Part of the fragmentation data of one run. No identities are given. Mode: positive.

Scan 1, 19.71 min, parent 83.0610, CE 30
TALL (over 20%): 83.061
SHORT (up to 5%): 55.055	56.050

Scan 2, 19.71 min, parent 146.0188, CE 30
TALL (over 20%): 56.050	57.034	87.045	98.061

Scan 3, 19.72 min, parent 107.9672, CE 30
TALL (over 20%): 52.006	53.039	80.050	81.045

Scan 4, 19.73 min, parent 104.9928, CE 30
TALL (over 20%): 59.069	61.085	79.055	83.104

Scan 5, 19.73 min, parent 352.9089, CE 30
TALL (over 20%): 271.246	300.088	352.909
MEDIUM (5 to 20%): 90.959	125.065	133.040	181.189	193.142	194.082	219.965

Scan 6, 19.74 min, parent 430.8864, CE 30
TALL (over 20%): 412.876	430.886
MEDIUM (5 to 20%): 115.059	142.121	201.147	376.783	379.920

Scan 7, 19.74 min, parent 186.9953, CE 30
TALL (over 20%): 104.993

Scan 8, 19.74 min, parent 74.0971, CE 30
TALL (over 20%): 74.097
MEDIUM (5 to 20%): 56.050	57.034
SHORT (up to 5%): 57.045

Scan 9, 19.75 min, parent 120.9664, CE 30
TALL (over 20%): 96.012	97.011
MEDIUM (5 to 20%): 54.958	92.015	97.995	117.866

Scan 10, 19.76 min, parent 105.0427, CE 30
TALL (over 20%): 59.069	61.085	64.986	64.989	79.055

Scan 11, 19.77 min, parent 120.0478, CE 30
TALL (over 20%): 96.012	120.048
SHORT (up to 5%): 78.001	96.996	100.022	102.037

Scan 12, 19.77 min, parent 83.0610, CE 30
TALL (over 20%): 83.061
MEDIUM (5 to 20%): 56.050

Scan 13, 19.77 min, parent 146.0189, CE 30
TALL (over 20%): 55.063	57.034	86.061	87.045	103.124	110.060	122.044	122.992	128.070	139.934

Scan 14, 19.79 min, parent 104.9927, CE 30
TALL (over 20%): 52.936	58.963	60.081	61.085	79.055

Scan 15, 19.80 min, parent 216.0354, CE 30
TALL (over 20%): 198.025
MEDIUM (5 to 20%): 174.973	180.014

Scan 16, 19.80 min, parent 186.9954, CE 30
TALL (over 20%): 104.993

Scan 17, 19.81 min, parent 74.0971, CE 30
TALL (over 20%): 74.097
MEDIUM (5 to 20%): 56.050	57.034
SHORT (up to 5%): 57.045

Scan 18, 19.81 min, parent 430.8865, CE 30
TALL (over 20%): 412.876	430.886
MEDIUM (5 to 20%): 92.993	123.941	134.108	135.848	144.182	151.196	176.889	302.751

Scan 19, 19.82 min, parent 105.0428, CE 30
TALL (over 20%): 53.897	60.081	61.085	79.055	81.021	88.940	103.055

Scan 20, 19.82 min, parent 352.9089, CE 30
TALL (over 20%): 271.246	352.910
MEDIUM (5 to 20%): 61.984	190.128

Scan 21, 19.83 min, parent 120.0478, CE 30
TALL (over 20%): 96.012	120.048
SHORT (up to 5%): 78.001	96.996	100.022	102.037

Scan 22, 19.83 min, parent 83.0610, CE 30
TALL (over 20%): 83.061
SHORT (up to 5%): 55.055	56.050

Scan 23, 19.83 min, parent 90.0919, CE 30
TALL (over 20%): 72.081	90.092
MEDIUM (5 to 20%): 70.066

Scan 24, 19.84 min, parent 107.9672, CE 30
TALL (over 20%): 50.979	53.039	53.935	75.079	80.050	81.045

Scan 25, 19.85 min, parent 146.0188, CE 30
TALL (over 20%): 56.050	57.034	86.061	87.045	87.125

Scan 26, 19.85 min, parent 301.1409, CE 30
TALL (over 20%): 136.940	301.141
MEDIUM (5 to 20%): 50.903	63.092	65.981	103.140	111.047	179.880	228.232

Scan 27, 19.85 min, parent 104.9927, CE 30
TALL (over 20%): 59.904	60.081	61.085	73.886	85.892	100.890	103.055

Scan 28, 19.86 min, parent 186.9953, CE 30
TALL (over 20%): 104.993

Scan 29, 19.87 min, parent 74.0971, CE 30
TALL (over 20%): 74.097
MEDIUM (5 to 20%): 56.050	57.034
SHORT (up to 5%): 57.045	70.066

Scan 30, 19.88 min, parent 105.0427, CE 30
TALL (over 20%): 79.055	100.880	103.055

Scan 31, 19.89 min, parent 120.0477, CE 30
TALL (over 20%): 96.012	120.048
SHORT (up to 5%): 78.001	96.996	100.022	102.037

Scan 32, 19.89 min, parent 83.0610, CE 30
TALL (over 20%): 83.061
MEDIUM (5 to 20%): 56.050
SHORT (up to 5%): 55.055

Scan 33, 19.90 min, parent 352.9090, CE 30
TALL (over 20%): 66.884	138.999	241.860	254.935	271.246	352.909

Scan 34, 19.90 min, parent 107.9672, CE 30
TALL (over 20%): 52.055	80.050	81.045	85.894

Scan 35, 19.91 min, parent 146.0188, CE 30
TALL (over 20%): 57.034	100.076	102.017	127.093	128.070

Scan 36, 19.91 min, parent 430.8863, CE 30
TALL (over 20%): 412.876	430.885
MEDIUM (5 to 20%): 95.881	155.859

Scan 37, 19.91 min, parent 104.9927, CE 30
TALL (over 20%): 61.085	79.055

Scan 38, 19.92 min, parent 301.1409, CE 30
TALL (over 20%): 136.940	301.141
MEDIUM (5 to 20%): 225.240	273.188

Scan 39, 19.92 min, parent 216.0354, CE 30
TALL (over 20%): 198.025
MEDIUM (5 to 20%): 174.973	180.014

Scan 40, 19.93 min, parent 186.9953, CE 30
TALL (over 20%): 104.993

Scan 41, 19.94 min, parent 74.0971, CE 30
TALL (over 20%): 74.097
MEDIUM (5 to 20%): 56.050	57.034
SHORT (up to 5%): 57.045

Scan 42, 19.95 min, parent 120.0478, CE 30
TALL (over 20%): 96.012	120.048
SHORT (up to 5%): 78.001	96.996	100.022	102.037

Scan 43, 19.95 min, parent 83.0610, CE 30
TALL (over 20%): 83.061
MEDIUM (5 to 20%): 56.050
SHORT (up to 5%): 55.055

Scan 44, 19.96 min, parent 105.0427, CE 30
TALL (over 20%): 60.082	61.085	85.898	103.054

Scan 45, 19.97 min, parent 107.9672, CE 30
TALL (over 20%): 80.050	81.045	85.890

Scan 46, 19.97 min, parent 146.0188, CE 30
TALL (over 20%): 57.034	60.042	60.045	60.074	86.061	87.045	92.007	106.122	121.126	128.071

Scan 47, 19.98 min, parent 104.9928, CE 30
TALL (over 20%): 60.082	61.085	78.914	85.891	89.025

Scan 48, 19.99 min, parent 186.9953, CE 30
TALL (over 20%): 104.993

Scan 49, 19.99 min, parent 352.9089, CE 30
TALL (over 20%): 126.901	185.960	217.001	352.909
MEDIUM (5 to 20%): 56.010	56.899	121.122	134.092	251.026	276.729

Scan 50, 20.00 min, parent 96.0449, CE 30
TALL (over 20%): 96.045
SHORT (up to 5%): 68.050	78.034

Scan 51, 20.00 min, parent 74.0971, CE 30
TALL (over 20%): 74.097
MEDIUM (5 to 20%): 56.050	57.034
SHORT (up to 5%): 57.045

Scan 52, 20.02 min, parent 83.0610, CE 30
TALL (over 20%): 83.061
SHORT (up to 5%): 55.055	56.050

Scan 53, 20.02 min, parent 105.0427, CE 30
TALL (over 20%): 60.081	61.085	70.896	79.055	93.109

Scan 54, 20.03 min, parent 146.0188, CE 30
TALL (over 20%): 57.034	67.919	75.002	86.061	87.045

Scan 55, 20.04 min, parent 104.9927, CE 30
TALL (over 20%): 59.069	60.081	61.085	80.021

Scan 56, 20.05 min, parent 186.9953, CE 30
TALL (over 20%): 104.993

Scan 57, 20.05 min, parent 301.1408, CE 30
TALL (over 20%): 136.940	301.141
MEDIUM (5 to 20%): 68.083	83.063	107.967

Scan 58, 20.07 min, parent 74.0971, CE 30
TALL (over 20%): 74.097
MEDIUM (5 to 20%): 56.050	57.034	57.045
SHORT (up to 5%): 70.066

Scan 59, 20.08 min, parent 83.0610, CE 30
TALL (over 20%): 83.061
MEDIUM (5 to 20%): 56.050
SHORT (up to 5%): 55.055

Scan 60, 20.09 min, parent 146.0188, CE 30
TALL (over 20%): 53.912	56.050	56.082	57.014	57.034	87.044	110.926	111.107

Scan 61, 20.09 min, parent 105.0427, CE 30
TALL (over 20%): 53.083	60.082	61.085	85.966	103.055

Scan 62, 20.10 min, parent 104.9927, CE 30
TALL (over 20%): 55.056	56.006	72.093	79.055	101.082

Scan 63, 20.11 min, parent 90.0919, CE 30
TALL (over 20%): 72.081	90.092
MEDIUM (5 to 20%): 70.066

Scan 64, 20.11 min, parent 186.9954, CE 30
TALL (over 20%): 104.993

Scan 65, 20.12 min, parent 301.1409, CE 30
TALL (over 20%): 136.940	301.141
MEDIUM (5 to 20%): 178.066	192.819	276.253

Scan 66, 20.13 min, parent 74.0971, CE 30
TALL (over 20%): 74.097
MEDIUM (5 to 20%): 56.050	57.034
SHORT (up to 5%): 57.045

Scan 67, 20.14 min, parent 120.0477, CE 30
TALL (over 20%): 96.012	120.048
SHORT (up to 5%): 78.001	96.996	100.022	102.037

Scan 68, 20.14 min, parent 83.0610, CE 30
TALL (over 20%): 83.061
SHORT (up to 5%): 55.055	56.050

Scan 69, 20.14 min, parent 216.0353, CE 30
TALL (over 20%): 198.025
MEDIUM (5 to 20%): 174.973	180.014

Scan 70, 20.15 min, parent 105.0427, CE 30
TALL (over 20%): 60.082	61.085	76.056	95.050

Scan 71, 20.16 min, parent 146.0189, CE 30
TALL (over 20%): 54.994	56.050	57.034	85.054	86.061	87.045	90.014	93.089

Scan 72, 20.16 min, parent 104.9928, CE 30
TALL (over 20%): 55.024	61.085

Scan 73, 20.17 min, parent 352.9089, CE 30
TALL (over 20%): 104.992	271.245	352.908
MEDIUM (5 to 20%): 63.886	78.916	97.882	157.129	201.810	345.159

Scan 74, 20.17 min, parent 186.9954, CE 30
TALL (over 20%): 104.993

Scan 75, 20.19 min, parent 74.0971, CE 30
TALL (over 20%): 74.097
MEDIUM (5 to 20%): 56.050	57.034
SHORT (up to 5%): 57.045

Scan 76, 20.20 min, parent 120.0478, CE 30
TALL (over 20%): 96.012	120.048
SHORT (up to 5%): 78.001	96.996	100.022	102.037

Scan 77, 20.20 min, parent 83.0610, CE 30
TALL (over 20%): 83.061
MEDIUM (5 to 20%): 56.050
SHORT (up to 5%): 55.055

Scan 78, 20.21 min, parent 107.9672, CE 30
TALL (over 20%): 54.912	80.050	81.045	93.925

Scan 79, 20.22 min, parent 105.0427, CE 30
TALL (over 20%): 55.028	55.046	60.082	61.085	63.921	79.055	103.054

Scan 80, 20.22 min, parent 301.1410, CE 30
TALL (over 20%): 136.940	301.141
MEDIUM (5 to 20%): 55.973	121.125	160.041	165.049
SHORT (up to 5%): 69.955

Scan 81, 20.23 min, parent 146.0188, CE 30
TALL (over 20%): 57.034	87.045

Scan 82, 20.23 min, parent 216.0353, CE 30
TALL (over 20%): 198.025
MEDIUM (5 to 20%): 174.973	180.014

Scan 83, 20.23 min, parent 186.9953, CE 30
TALL (over 20%): 104.993

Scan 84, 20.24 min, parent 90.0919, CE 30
TALL (over 20%): 72.081	90.092
MEDIUM (5 to 20%): 70.066

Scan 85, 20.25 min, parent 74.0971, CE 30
TALL (over 20%): 74.097
MEDIUM (5 to 20%): 56.050	57.034	57.045

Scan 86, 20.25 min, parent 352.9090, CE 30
TALL (over 20%): 62.024	85.041	107.871	158.114	161.045	161.133	185.960	234.227	271.246	352.909

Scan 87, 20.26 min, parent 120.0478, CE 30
TALL (over 20%): 96.012	120.048
SHORT (up to 5%): 78.001	96.996	100.022	102.037

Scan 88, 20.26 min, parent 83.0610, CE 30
TALL (over 20%): 83.061
SHORT (up to 5%): 55.055	56.050

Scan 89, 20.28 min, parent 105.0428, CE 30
TALL (over 20%): 60.081	61.085	67.038

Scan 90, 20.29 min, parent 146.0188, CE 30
TALL (over 20%): 57.034	63.894	87.045	110.077	128.071	128.975	130.848

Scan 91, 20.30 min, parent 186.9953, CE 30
TALL (over 20%): 104.993

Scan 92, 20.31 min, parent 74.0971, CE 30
TALL (over 20%): 74.097
MEDIUM (5 to 20%): 56.050	57.034	57.045
SHORT (up to 5%): 70.066

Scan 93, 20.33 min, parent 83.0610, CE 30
TALL (over 20%): 83.061
MEDIUM (5 to 20%): 56.050
SHORT (up to 5%): 55.055

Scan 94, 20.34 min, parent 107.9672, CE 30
TALL (over 20%): 53.039	80.050	81.045

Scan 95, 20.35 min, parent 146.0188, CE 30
TALL (over 20%): 54.916	57.034	72.045	87.045	104.071	108.083	121.128	124.829	128.071

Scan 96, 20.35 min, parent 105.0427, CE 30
TALL (over 20%): 60.081	61.085	79.055	81.089	92.098	103.055

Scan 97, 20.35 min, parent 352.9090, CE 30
TALL (over 20%): 105.146	271.246	328.278	352.908

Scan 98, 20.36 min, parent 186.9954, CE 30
TALL (over 20%): 104.993

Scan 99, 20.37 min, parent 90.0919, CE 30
TALL (over 20%): 72.081	90.092
MEDIUM (5 to 20%): 70.066

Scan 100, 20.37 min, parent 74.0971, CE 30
TALL (over 20%): 74.097
MEDIUM (5 to 20%): 56.050	57.034	57.046

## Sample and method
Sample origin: Mus musculus
Acquired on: Thermo Q Exactive HF-X Orbitrap
Method: HILIC positive mode
Extract: acetonitrile/methanol/water 4/4/2
Material: Liver
Treatment: fed (control)
Genotype: wild type
Sample: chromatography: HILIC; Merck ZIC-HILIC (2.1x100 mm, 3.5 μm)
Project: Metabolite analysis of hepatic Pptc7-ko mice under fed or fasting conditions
